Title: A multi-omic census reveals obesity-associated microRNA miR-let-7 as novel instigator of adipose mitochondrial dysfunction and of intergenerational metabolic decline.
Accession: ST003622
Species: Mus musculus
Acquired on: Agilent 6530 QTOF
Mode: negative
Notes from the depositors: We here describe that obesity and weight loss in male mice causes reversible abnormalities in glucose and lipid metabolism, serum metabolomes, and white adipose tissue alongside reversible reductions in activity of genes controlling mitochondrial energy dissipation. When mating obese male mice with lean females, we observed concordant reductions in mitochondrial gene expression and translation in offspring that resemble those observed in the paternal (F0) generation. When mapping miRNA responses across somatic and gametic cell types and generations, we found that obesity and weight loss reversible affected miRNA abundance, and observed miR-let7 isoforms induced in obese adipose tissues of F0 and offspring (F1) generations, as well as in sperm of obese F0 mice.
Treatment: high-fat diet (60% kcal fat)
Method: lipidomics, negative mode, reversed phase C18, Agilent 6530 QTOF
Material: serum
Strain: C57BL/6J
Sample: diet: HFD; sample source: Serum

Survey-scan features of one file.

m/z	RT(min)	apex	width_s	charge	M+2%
182.995	10.36	1.3e3	11	-	-
203.105	10.36	1.1e3	9	-	-
142.118	10.37	1.3e3	3	-	-
240.100	10.37	1.7e3	20	-	-
421.163	10.37	1.6e3	4	-	-
396.989	10.37	1.2e3	26	-	-
239.003	10.38	1.3e3	4	-	-
915.013	10.38	1.1e3	15	-	-
155.005	10.39	2.9e3	8	-	-
221.003	10.39	1.8e3	14	-	-
113.074	10.40	2.6e3	11	-	-
608.995	10.40	2.1e3	61	-	-
440.998	10.40	1.8e3	4	-	-
179.061	10.40	1.6e3	11	-	-
553.034	10.40	1.2e3	7	-	-
581.030	10.40	1.2e3	10	-	-
182.993	10.40	1.2e3	3	-	-
766.983	10.41	1.3e3	61	-	-
643.221	10.41	1.1e3	69	-	-
253.034	10.42	2.1e3	8	-	-
240.103	10.42	1.6e3	4	-	-
1037.011	10.42	1.1e3	15	-	-
415.314	10.42	1.2e3	5	-	-
337.230	10.43	1.4e3	4	-	-
375.182	10.43	1.4e3	16	-	-
181.077	10.43	1.2e3	4	-	-
101.004	10.44	2.4e3	9	-	-
465.018	10.44	1.2e3	17	-	-
776.615	10.44	1.2e3	16	-	-
1048.918	10.45	2.2e3	7	1	-
1108.938	10.45	1.5e3	10	1	-
282.980	10.45	1.3e3	6	-	-
529.021	10.46	1.2e3	8	-	-
1111.934	10.47	1.1e3	8	-	-
441.003	10.47	2.0e3	24	-	-
226.000	10.47	1.6e3	22	-	-
906.856	10.47	1.4e3	10	-	-
161.050	10.47	1.2e3	13	-	-
202.034	10.47	1.2e3	7	-	-
160.064	10.47	1.2e3	17	-	-
383.015	10.47	1.1e3	34	-	-
390.006	10.48	1.5e3	31	-	-
203.033	10.49	1.8e3	28	-	-
687.007	10.49	1.5e3	36	-	-
454.122	10.49	1.4e3	43	-	-
142.119	10.50	1.3e3	6	-	-
409.314	10.51	1.9e3	120	1	-
308.005	10.51	1.4e3	7	-	-
217.126	10.52	2.7e3	16	-	-
225.021	10.52	1.5e3	8	-	-
449.005	10.52	2.4e3	97	-	-
219.010	10.52	1.7e3	50	-	-
155.008	10.53	3.4e3	9	-	-
288.017	10.53	1.9e3	6	-	-
221.000	10.53	1.8e3	2	-	-
581.039	10.53	1.2e3	5	-	-
195.085	10.53	1.1e3	4	-	-
948.994	10.54	1.2e3	5	-	-
239.002	10.55	1.7e3	3	-	-
389.031	10.55	1.5e3	54	-	-
274.966	10.55	1.1e3	7	-	-
282.977	10.57	1.3e3	11	-	-
839.023	10.57	1.2e3	37	-	-
181.076	10.57	1.1e3	4	-	-
499.038	10.57	1.8e3	30	-	-
274.971	10.57	1.3e3	14	-	-
381.168	10.57	1.2e3	10	-	-
212.103	10.57	1.1e3	10	-	-
101.003	10.58	2.1e3	2	-	-
471.031	10.58	1.3e3	47	-	-
415.309	10.59	1.5e3	96	-	-
581.030	10.59	1.2e3	9	-	-
612.316	10.59	1.2e3	26	-	-
745.008	10.60	1.2e3	19	-	-
440.999	10.61	1.9e3	7	-	-
859.010	10.61	1.1e3	32	-	-
423.141	10.62	1.6e3	4	-	-
775.614	10.62	3.4e3	20	1	-
146.975	10.62	1.3e3	17	-	-
920.862	10.63	1.6e3	4	-	-
463.184	10.63	1.1e3	3	-	-
240.101	10.64	1.5e3	24	-	-
822.792	10.64	1.3e3	6	-	-
197.055	10.65	2.2e3	4	-	-
356.969	10.65	1.7e3	82	-	-
777.615	10.65	1.2e3	23	-	-
920.871	10.66	1.7e3	9	1	-
182.994	10.66	1.6e3	14	-	-
389.029	10.66	1.5e3	5	-	-
946.894	10.66	1.4e3	4	-	-
489.288	10.66	1.2e3	19	-	-
379.093	10.66	1.2e3	9	-	-
308.007	10.66	1.1e3	10	-	-
269.247	10.66	1.1e3	9	-	-
113.074	10.67	2.6e3	3	-	-
274.966	10.67	1.2e3	10	-	-
301.014	10.69	1.4e3	20	-	-
547.017	10.69	1.1e3	12	-	-
253.033	10.70	2.2e3	10	-	-
101.003	10.70	2.2e3	10	-	-
381.231	10.70	1.3e3	9	-	-
472.010	10.70	1.3e3	45	-	-
382.136	10.70	1.1e3	32	-	-
160.065	10.71	1.1e3	4	-	-
471.034	10.72	1.4e3	8	-	-
908.995	10.72	1.2e3	33	-	-
456.026	10.72	1.1e3	23	-	-
365.034	10.73	2.1e3	23	-	-
221.003	10.73	1.7e3	15	-	-
375.183	10.73	1.4e3	11	-	-
308.002	10.73	1.2e3	12	-	-
367.002	10.74	1.2e3	2	-	-
337.234	10.75	1.5e3	20	-	-
340.128	10.75	1.3e3	11	-	-
197.967	10.76	1.5e3	14	-	-
239.002	10.76	1.4e3	9	-	-
128.038	10.76	1.2e3	49	-	-
961.027	10.76	1.1e3	3	-	-
389.034	10.76	1.6e3	10	-	-
282.978	10.76	1.5e3	25	-	-
171.099	10.76	1.4e3	7	-	-
423.133	10.76	1.2e3	2	-	-
403.123	10.76	1.2e3	18	-	-
113.075	10.77	2.6e3	7	-	-
269.251	10.77	1.2e3	3	-	-
464.140	10.77	1.2e3	16	-	-
827.007	10.77	1.1e3	6	-	-
529.026	10.78	1.3e3	13	-	-
471.029	10.78	1.2e3	4	-	-
390.010	10.79	1.5e3	8	-	-
553.031	10.79	1.4e3	47	-	-
240.101	10.80	2.1e3	43	-	-
225.025	10.80	1.6e3	14	-	-
663.020	10.80	1.2e3	13	-	-
499.171	10.80	1.1e3	18	-	-
217.126	10.81	2.5e3	14	-	-
139.011	10.81	1.1e3	11	-	-
441.002	10.81	2.0e3	82	-	-
301.013	10.81	1.3e3	6	-	-
383.016	10.81	1.3e3	20	-	-
966.850	10.82	2.9e3	7	1	39
469.208	10.82	1.6e3	9	-	-
101.005	10.83	2.4e3	22	-	-
353.210	10.83	1.6e3	3	-	-
942.839	10.83	1.6e3	5	1	46
337.232	10.83	1.4e3	13	-	-
174.008	10.83	1.3e3	14	-	-
447.029	10.84	2.4e3	31	-	-
449.004	10.84	2.2e3	5	-	-
219.010	10.84	1.8e3	32	-	-
353.208	10.84	1.7e3	49	-	-
179.062	10.84	1.6e3	26	-	-
383.177	10.86	1.7e3	34	-	-
423.139	10.86	1.5e3	22	-	-
202.036	10.86	1.3e3	2	-	-
381.230	10.86	1.1e3	4	-	-
138.025	10.86	1.3e3	63	-	-
364.981	10.87	2.0e3	54	-	-
955.024	10.87	1.5e3	34	-	-
155.033	10.87	1.5e3	9	-	-
471.038	10.87	1.3e3	5	-	-
949.003	10.88	1.3e3	6	-	-
793.007	10.88	1.2e3	22	-	-
221.005	10.89	1.6e3	6	-	-
464.137	10.89	1.2e3	21	-	-
308.008	10.89	1.1e3	6	-	-
663.025	10.90	1.3e3	8	-	-
487.307	10.91	1.5e3	58	-	-
253.036	10.91	1.8e3	12	-	-
813.008	10.91	1.2e3	8	-	-
225.024	10.92	1.8e3	7	-	-
581.038	10.92	1.5e3	9	-	-
151.003	10.92	1.3e3	45	-	-
181.070	10.92	1.2e3	4	-	-
155.009	10.93	3.3e3	6	-	-
422.134	10.93	3.0e3	14	-	-
387.197	10.93	2.2e3	3	-	-
221.002	10.93	1.7e3	4	-	-
687.005	10.93	1.4e3	21	-	-
156.032	10.94	1.1e3	4	-	-
182.992	10.94	1.1e3	18	-	-
225.030	10.95	1.8e3	10	-	-
547.024	10.95	1.2e3	4	-	-
226.004	10.95	1.1e3	4	-	-
169.064	10.95	1.2e3	22	-	-
983.004	10.96	1.7e3	123	-	-
529.034	10.96	1.4e3	4	-	-
301.016	10.96	1.3e3	7	-	-
202.038	10.96	1.2e3	6	-	-
308.005	10.96	1.2e3	11	-	-
284.272	10.96	1.2e3	4	-	-
159.080	10.97	2.4e3	26	-	-
499.171	10.97	1.2e3	6	-	-
203.106	10.97	1.1e3	17	-	-
920.862	10.98	1.5e3	14	-	-
195.082	10.98	1.2e3	3	-	-
422.998	10.98	1.1e3	4	-	-
826.997	10.99	1.2e3	14	-	-
806.997	11.00	1.6e3	71	-	-
745.011	11.00	1.2e3	22	-	-
197.967	11.00	1.3e3	20	-	-
303.005	11.00	1.2e3	13	-	-
241.222	11.00	1.1e3	7	-	-
274.967	11.01	1.3e3	25	-	-
212.102	11.01	1.3e3	5	-	-
848.986	11.01	1.2e3	50	-	-
560.995	11.02	1.6e3	222	-	-
161.049	11.02	1.3e3	19	-	-
693.004	11.02	1.2e3	10	-	-
337.229	11.03	1.4e3	3	-	-
422.996	11.03	1.2e3	8	-	-
113.073	11.04	2.5e3	5	-	-
269.248	11.05	1.7e3	8	-	-
949.006	11.05	1.4e3	24	-	-
195.089	11.06	1.2e3	15	-	-
629.019	11.07	1.2e3	72	-	-
827.003	11.07	1.1e3	21	-	-
438.972	11.08	2.2e3	119	-	-
130.949	11.09	1.3e3	51	-	-
531.008	11.10	2.1e3	56	-	-
381.233	11.10	1.6e3	10	-	-
397.230	11.10	1.5e3	56	-	-
340.129	11.10	1.4e3	16	-	-
687.013	11.10	1.3e3	5	-	-
401.139	11.10	1.3e3	46	-	-
261.139	11.10	1.3e3	42	-	-
182.995	11.10	1.3e3	13	-	-
171.100	11.10	1.2e3	9	-	-
217.126	11.10	2.4e3	11	-	-
282.256	11.10	2.4e3	17	-	-
469.212	11.10	1.6e3	6	-	-
294.182	11.10	1.6e3	7	-	-
663.031	11.11	1.2e3	5	-	-
292.205	11.11	1.1e3	11	-	-
421.161	11.12	2.4e3	59	-	-
489.287	11.12	1.4e3	27	-	-
581.031	11.12	1.4e3	15	-	-
1053.887	11.12	1.1e3	4	-	-
335.222	11.13	1.2e3	4	-	-
865.030	11.13	1.2e3	6	-	-
171.104	11.13	1.1e3	3	-	-
523.006	11.14	1.9e3	69	-	-
233.033	11.14	1.2e3	14	-	-
269.250	11.15	2.5e3	22	-	-
375.182	11.15	1.9e3	64	1	-
221.003	11.15	1.7e3	11	-	-
478.992	11.15	1.6e3	42	-	-
529.031	11.15	1.5e3	7	-	-
423.145	11.15	1.2e3	3	-	-
383.015	11.15	1.2e3	31	-	-
286.188	11.15	1.1e3	9	-	-
319.234	11.15	2.7e3	49	-	-
113.076	11.15	2.1e3	2	-	-
203.034	11.15	2.0e3	32	-	-
363.253	11.15	2.0e3	18	-	-
367.360	11.15	1.9e3	19	-	-
376.105	11.16	3.1e3	38	-	-
337.234	11.16	2.9e3	37	1	-
341.114	11.16	2.4e3	174	-	-
239.002	11.16	1.7e3	17	-	-
301.012	11.16	1.5e3	11	-	-
292.033	11.16	1.2e3	13	-	-
410.318	11.16	1.1e3	20	-	-
373.206	11.17	1.5e3	23	-	-
663.019	11.17	1.3e3	14	-	-
377.100	11.17	1.2e3	14	-	-
419.240	11.17	1.2e3	17	-	-
203.103	11.17	1.1e3	4	-	-
365.267	11.18	1.4e3	23	-	-
297.251	11.18	1.2e3	8	-	-
396.989	11.18	1.1e3	21	-	-
254.224	11.18	1.1e3	31	-	-
378.102	11.19	1.3e3	12	-	-
417.323	11.19	1.1e3	26	-	-
300.014	11.19	3.6e3	346	-	-
179.061	11.19	1.9e3	17	-	-
353.208	11.20	2.6e3	54	-	-
352.217	11.20	1.7e3	29	-	-
225.026	11.20	1.7e3	7	-	-
294.185	11.20	1.4e3	10	-	-
382.140	11.20	1.3e3	6	-	-
217.126	11.21	2.3e3	7	-	-
471.036	11.21	1.3e3	4	-	-
504.137	11.21	1.1e3	12	-	-
181.073	11.22	1.3e3	15	-	-
171.101	11.22	1.3e3	15	-	-
282.255	11.23	2.7e3	34	-	-
325.187	11.23	2.4e3	52	-	-
297.087	11.23	1.8e3	121	-	-
339.203	11.23	1.6e3	33	-	-
198.040	11.24	1.3e3	6	-	-
493.029	11.24	1.1e3	4	-	-
227.205	11.24	2.2e3	28	-	-
423.148	11.24	1.9e3	5	-	-
469.207	11.24	1.7e3	7	-	-
292.203	11.24	1.2e3	4	-	-
611.021	11.24	1.2e3	7	-	-
157.088	11.25	1.2e3	14	-	-
212.100	11.25	1.1e3	3	-	-
403.122	11.26	1.7e3	16	-	-
465.017	11.26	1.5e3	70	-	-
768.997	11.26	1.2e3	3	-	-
240.983	11.27	2.3e3	51	-	-
833.012	11.27	1.7e3	103	-	-
359.191	11.27	1.5e3	47	-	-
160.063	11.27	1.1e3	26	-	-
499.170	11.27	1.1e3	8	-	-
179.064	11.28	1.7e3	6	-	-
529.019	11.28	1.6e3	20	-	-
221.001	11.28	1.4e3	3	-	-
340.131	11.28	1.4e3	11	-	-
467.308	11.29	2.5e3	32	-	-
134.050	11.29	2.1e3	54	-	-
225.032	11.29	1.8e3	6	-	-
474.406	11.29	1.4e3	45	-	-
202.038	11.29	1.3e3	2	-	-
381.374	11.29	1.3e3	10	-	-
271.094	11.29	1.1e3	8	-	-
693.017	11.29	1.1e3	14	-	-
580.398	11.29	2.4e3	57	-	-
241.220	11.29	2.0e3	26	-	-
378.103	11.29	1.2e3	4	-	-
292.205	11.29	1.2e3	31	-	-
309.178	11.30	3.4e3	63	-	-
142.121	11.30	1.3e3	17	-	-
469.284	11.31	1.3e3	7	-	-
447.028	11.32	2.5e3	13	-	-
225.029	11.32	2.1e3	15	-	-
284.271	11.32	2.1e3	23	-	-
340.128	11.32	1.6e3	11	-	-
170.010	11.32	1.3e3	3	-	-
283.036	11.33	3.4e3	89	-	-
311.173	11.33	3.0e3	47	-	-
441.257	11.33	1.5e3	47	-	-
471.034	11.33	1.5e3	9	-	-
297.155	11.33	1.2e3	16	-	-
159.080	11.34	2.6e3	18	-	-
449.010	11.34	2.3e3	17	-	-
221.003	11.34	1.7e3	8	-	-
551.222	11.34	1.2e3	5	-	-
102.939	11.34	1.1e3	11	-	-
464.137	11.34	1.1e3	9	-	-
777.011	11.34	1.6e3	248	-	-
202.036	11.35	1.3e3	4	-	-
769.004	11.35	1.2e3	8	-	-
356.972	11.35	1.2e3	4	-	-
520.971	11.36	2.1e3	83	-	-
627.224	11.36	1.2e3	9	-	-
1037.015	11.37	1.6e3	55	-	-
239.000	11.37	1.4e3	6	-	-
169.070	11.37	1.1e3	4	-	-
113.075	11.38	2.4e3	9	-	-
363.255	11.38	1.5e3	8	-	-
1079.979	11.38	1.3e3	56	-	-
303.005	11.38	1.2e3	24	-	-
195.088	11.38	1.1e3	6	-	-
449.006	11.39	2.1e3	8	-	-
139.010	11.39	1.4e3	24	-	-
241.098	11.39	1.1e3	10	-	-
859.016	11.39	1.1e3	17	-	-
423.136	11.39	1.8e3	4	-	-
301.012	11.39	1.3e3	7	-	-
381.232	11.39	1.3e3	17	-	-
499.039	11.40	1.8e3	42	-	-
271.089	11.40	1.3e3	14	-	-
274.966	11.40	1.2e3	19	-	-
363.254	11.40	1.2e3	32	-	-
155.032	11.41	1.6e3	3	-	-
464.140	11.41	1.2e3	28	-	-
306.221	11.41	1.1e3	18	-	-
378.105	11.41	1.1e3	4	-	-
471.033	11.42	1.6e3	5	-	-
663.025	11.43	1.4e3	12	-	-
202.033	11.43	1.3e3	5	-	-
179.062	11.44	1.6e3	15	-	-
403.119	11.44	1.3e3	22	-	-
447.035	11.44	2.3e3	6	-	-
101.002	11.45	2.3e3	7	-	-
101.022	11.45	1.8e3	24	-	-
160.060	11.45	1.2e3	5	-	-
483.140	11.45	1.2e3	41	-	-
299.148	11.46	1.6e3	2	-	-
239.004	11.46	1.4e3	9	-	-
635.039	11.47	1.3e3	4	-	-
171.101	11.47	1.2e3	4	-	-
297.088	11.48	1.6e3	19	-	-
581.034	11.48	1.5e3	14	-	-
169.067	11.48	1.1e3	8	-	-
447.027	11.48	2.7e3	8	-	-
827.003	11.48	1.3e3	5	-	-
441.007	11.49	1.7e3	3	-	-
198.040	11.49	1.2e3	5	-	-
225.998	11.50	1.3e3	6	-	-
241.220	11.51	1.5e3	10	-	-
340.124	11.51	1.2e3	2	-	-
827.015	11.51	1.1e3	5	-	-
511.020	11.53	1.5e3	109	-	-
423.137	11.53	1.5e3	3	-	-
469.204	11.53	1.8e3	10	-	-
611.009	11.53	1.3e3	7	-	-
